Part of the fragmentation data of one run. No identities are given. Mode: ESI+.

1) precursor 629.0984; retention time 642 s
MZ	117.092	331.209	389.255	409.266	438.289	447.294	505.336	563.382	621.420	629.098
height	6	4	7	5	4	9	7	7	7	100

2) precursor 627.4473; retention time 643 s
MZ	380.248	389.251	409.268	447.293	467.314	505.334	563.380	621.420	624.035	625.039
height	15	24	17	30	18	23	20	21	100	17

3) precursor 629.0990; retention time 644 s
MZ	117.092	389.253	409.268	438.291	447.295	467.314	505.336	563.381	621.422	629.099
height	5	6	5	5	8	4	7	5	6	100

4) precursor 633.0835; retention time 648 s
MZ	174.072	249.063	365.147	505.341	563.377	621.421	629.435	629.770	630.100	630.439
height	25	15	23	15	17	17	89	100	54	14

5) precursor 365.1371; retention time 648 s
MZ	243.102	365.137
height	7	100

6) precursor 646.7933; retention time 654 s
MZ	174.074	337.105	380.247	389.253	438.293	447.296	467.313	505.336	563.377	621.421
height	31	100	46	52	44	47	57	51	51	49

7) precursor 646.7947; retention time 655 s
MZ	117.091	337.107	389.252	409.271	438.291	447.292	467.311	505.337	563.378	621.422
height	63	86	100	62	66	91	59	76	76	73

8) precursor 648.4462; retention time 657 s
MZ	337.105	389.253	409.270	438.290	447.295	467.311	505.338	563.379	621.420	648.447
height	10	7	5	5	9	6	7	6	8	100

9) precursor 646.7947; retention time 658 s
MZ	117.092	337.107	389.252	409.267	438.291	447.294	467.313	505.338	563.379	621.421
height	54	57	82	53	57	100	52	83	54	65

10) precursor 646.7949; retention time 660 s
MZ	117.092	337.105	389.252	409.271	438.290	447.294	467.309	505.338	563.377	621.420
height	62	55	66	56	58	100	55	93	76	79

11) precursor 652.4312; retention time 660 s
MZ	174.073	337.105	338.109	563.378	621.420	648.445	648.782	649.116	649.450	649.785
height	20	67	19	13	13	15	94	100	43	13

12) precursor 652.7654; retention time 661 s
MZ	174.074	232.116	249.061	307.102	337.106	338.110	563.377	621.419	649.116	649.450
height	15	15	19	13	100	18	15	14	56	44

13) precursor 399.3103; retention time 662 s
MZ	115.963	117.960	133.978	147.117	161.133	396.424	397.295	397.389	397.425	399.308
height	10	6	5	5	5	27	7	5	10	100

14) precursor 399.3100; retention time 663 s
MZ	115.966	116.973	133.973	147.116	161.136	311.942	396.421	397.295	397.428	399.307
height	13	6	8	8	4	4	20	4	10	100

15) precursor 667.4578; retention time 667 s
MZ	117.093	174.074	389.251	409.267	447.291	467.306	505.333	563.377	621.419	667.459
height	8	5	6	8	9	6	9	6	8	100

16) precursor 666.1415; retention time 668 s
MZ	186.126	371.240	389.250	409.269	438.792	447.293	467.308	505.336	563.378	621.420
height	56	52	76	84	49	100	64	83	51	52

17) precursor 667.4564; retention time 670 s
MZ	117.091	389.252	438.293	447.289	467.309	496.330	505.334	563.383	621.422	667.459
height	6	8	7	10	7	5	7	7	6	100

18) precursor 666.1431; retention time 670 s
MZ	117.091	389.251	409.267	438.292	447.294	467.311	496.333	505.337	563.384	621.421
height	43	50	59	50	100	59	48	77	57	43

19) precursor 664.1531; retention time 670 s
MZ	117.092	175.133	389.253	409.266	438.287	447.293	467.309	505.335	563.376	621.420
height	65	87	95	83	75	100	62	100	73	77

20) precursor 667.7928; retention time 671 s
MZ	117.093	389.253	409.268	438.289	447.295	467.312	505.336	563.377	621.423	667.793
height	5	6	6	7	7	5	6	7	6	100

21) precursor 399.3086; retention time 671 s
MZ	115.966	116.973	117.962	133.974	149.987	332.940	379.312	399.308
height	8	16	9	5	9	5	5	100

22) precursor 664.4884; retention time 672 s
MZ	117.091	175.134	389.253	409.268	438.289	447.295	467.312	505.335	563.377	621.424
height	73	51	100	83	97	89	61	79	84	78

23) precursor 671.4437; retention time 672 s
MZ	174.075	621.424	667.460	667.794	668.128	668.463	668.797	669.129
height	3	4	6	70	100	55	20	7

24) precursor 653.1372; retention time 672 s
MZ	108.088	115.077	117.091	137.106	157.122	166.130	175.131	337.104	338.104	505.341
height	11	6	13	6	10	6	6	100	13	7

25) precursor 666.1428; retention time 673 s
MZ	117.092	175.133	389.252	409.268	438.288	447.294	467.310	505.338	563.382	621.421
height	60	58	83	89	80	100	55	70	57	76

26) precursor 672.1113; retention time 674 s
MZ	249.063	307.103	505.337	563.379	621.418	655.356	668.131	668.462	668.795	669.130
height	12	12	11	10	17	10	23	100	71	38

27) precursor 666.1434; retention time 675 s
MZ	117.092	389.254	409.268	438.291	447.294	467.310	496.332	505.337	563.379	621.419
height	59	96	94	68	100	60	60	84	73	96

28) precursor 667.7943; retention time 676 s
MZ	117.092	380.247	389.252	438.291	447.294	467.311	505.338	563.378	621.421	667.794
height	5	5	6	6	8	6	6	7	6	100

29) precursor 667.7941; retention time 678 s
MZ	380.248	389.252	409.269	438.289	447.294	467.312	505.337	563.378	621.421	667.794
height	5	7	5	6	8	4	6	5	7	100

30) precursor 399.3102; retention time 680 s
MZ	115.964	116.973	147.117	248.071	264.104	271.107	352.681	353.181	353.686	399.309
height	17	6	7	8	8	5	23	6	6	100

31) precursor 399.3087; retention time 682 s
MZ	115.965	116.971	117.959	133.978	147.116	161.134	264.103	352.676	353.179	399.309
height	7	8	8	5	6	4	8	17	8	100

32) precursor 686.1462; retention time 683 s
MZ	115.076	380.246	389.250	438.291	438.795	445.280	467.316	505.337	525.357	621.419
height	58	53	67	100	52	59	59	50	70	51

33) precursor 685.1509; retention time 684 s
MZ	157.102	157.123	380.247	389.251	438.282	467.310	467.812	525.345	563.386	621.422
height	48	56	54	87	79	68	44	47	100	49

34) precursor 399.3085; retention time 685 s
MZ	115.964	116.970	117.962	147.115	247.931	285.952	399.307
height	13	5	4	4	6	6	100

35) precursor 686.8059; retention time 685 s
MZ	389.255	409.268	438.291	447.297	467.316	505.333	563.390	621.421	679.466	686.806
height	7	10	6	8	4	9	5	7	7	100

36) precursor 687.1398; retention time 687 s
MZ	380.247	389.250	409.269	438.291	447.293	467.314	496.333	505.334	621.423	687.140
height	6	7	7	9	7	6	6	8	8	100

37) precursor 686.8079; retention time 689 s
MZ	389.252	438.291	447.295	467.311	496.331	505.339	563.378	621.421	679.462	686.806
height	6	6	9	6	5	7	6	6	7	100

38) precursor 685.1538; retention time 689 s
MZ	389.251	409.270	438.292	447.296	467.310	496.335	505.336	563.382	621.425	679.461
height	68	92	69	100	68	56	75	57	57	74

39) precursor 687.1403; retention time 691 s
MZ	389.253	409.267	438.290	447.295	467.311	505.338	563.375	621.419	679.464	687.141
height	5	7	6	7	7	5	5	6	8	100

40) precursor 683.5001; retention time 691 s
MZ	117.091	389.252	409.269	438.291	447.295	467.311	505.335	563.380	621.422	679.464
height	64	95	96	91	95	89	86	88	76	100

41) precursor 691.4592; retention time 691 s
MZ	174.072	262.134	305.088	307.104	655.359	687.471	687.809	688.147	688.477	688.812
height	7	7	7	12	7	17	100	75	33	9

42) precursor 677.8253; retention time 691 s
MZ	117.092	337.106	365.138	366.138	380.245	409.268	438.289	447.294	496.330	505.336
height	9	40	100	24	12	10	14	12	11	9

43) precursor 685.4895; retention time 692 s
MZ	389.253	409.270	438.291	447.294	467.310	496.335	505.337	563.378	621.422	679.462
height	82	90	87	100	100	61	83	68	69	96

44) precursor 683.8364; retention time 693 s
MZ	380.246	389.253	409.268	438.288	447.294	467.312	496.333	505.336	563.379	679.463
height	84	85	98	83	88	79	81	78	79	100

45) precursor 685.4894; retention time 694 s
MZ	117.092	389.252	409.267	438.288	447.295	467.310	505.335	563.376	621.418	679.464
height	60	69	65	94	100	75	73	67	64	76

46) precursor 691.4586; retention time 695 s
MZ	232.114	249.063	563.374	680.465	687.140	687.473	687.809	688.143	688.477	688.809
height	5	7	4	4	5	18	100	57	26	7

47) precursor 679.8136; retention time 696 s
MZ	117.092	337.105	365.136	366.143	389.250	438.290	447.296	467.311	505.335	563.380
height	19	42	100	19	20	30	19	28	29	24

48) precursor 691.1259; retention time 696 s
MZ	621.424	687.138	687.474	687.810	688.144	688.477	688.812
height	4	11	100	80	46	10	4

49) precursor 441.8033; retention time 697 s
MZ	115.965	133.977	179.070	259.035	315.100	333.111	389.170	438.514	439.510
height	16	32	27	16	32	16	51	29	100

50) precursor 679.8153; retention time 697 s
MZ	117.092	337.106	365.136	366.138	409.270	438.290	447.295	467.311	505.339	621.424
height	22	46	100	20	16	27	25	20	19	18

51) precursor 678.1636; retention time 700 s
MZ	117.092	337.105	365.138	366.143	389.250	409.270	438.288	447.291	496.329	505.337
height	10	45	100	19	12	12	16	14	14	11

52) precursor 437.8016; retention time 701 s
MZ	115.965	117.959	133.973	435.274
height	59	55	61	100

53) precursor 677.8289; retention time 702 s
MZ	117.091	337.105	338.110	365.136	366.139	389.250	409.268	438.291	447.294	505.331
height	10	60	7	100	21	13	13	16	12	12

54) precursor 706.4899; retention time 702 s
MZ	365.137	366.143	367.145	447.295	467.314	505.340	524.341	563.372	687.144	706.486
height	100	21	7	10	9	6	6	8	8	76

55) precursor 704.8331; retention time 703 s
MZ	365.137	366.140	380.247	409.266	438.288	467.317	467.814	505.336	621.413	679.463
height	100	18	8	13	8	11	7	12	8	11

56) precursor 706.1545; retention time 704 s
MZ	117.091	175.131	365.136	366.138	389.251	409.268	438.290	447.299	679.449	706.153
height	5	6	69	13	7	5	7	7	6	100

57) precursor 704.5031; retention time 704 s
MZ	365.135	366.142	380.247	389.247	409.269	438.289	447.293	467.811	505.331	679.464
height	100	14	19	12	21	13	19	13	18	16

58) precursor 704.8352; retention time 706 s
MZ	117.091	365.137	389.253	409.261	438.292	447.295	467.311	505.334	563.378	679.462
height	16	100	16	16	18	22	17	24	17	22

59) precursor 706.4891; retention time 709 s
MZ	365.136	409.269	438.288	447.289	467.310	496.335	505.332	563.378	679.462	706.487
height	21	5	5	6	5	6	5	4	6	100

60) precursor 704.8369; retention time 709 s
MZ	365.136	380.245	389.250	409.269	438.293	447.296	467.311	496.331	505.332	679.462
height	100	29	24	34	32	32	31	24	22	33

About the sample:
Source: Homo sapiens
MS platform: maXis
Preparation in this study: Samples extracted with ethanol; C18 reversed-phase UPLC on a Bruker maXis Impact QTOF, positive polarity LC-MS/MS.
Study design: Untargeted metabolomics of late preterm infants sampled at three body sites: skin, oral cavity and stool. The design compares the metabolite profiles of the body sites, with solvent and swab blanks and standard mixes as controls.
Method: C18 RP-UPLC maXis Impact positive mode
Clinical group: healthy late preterm infant
Material: feces
Repository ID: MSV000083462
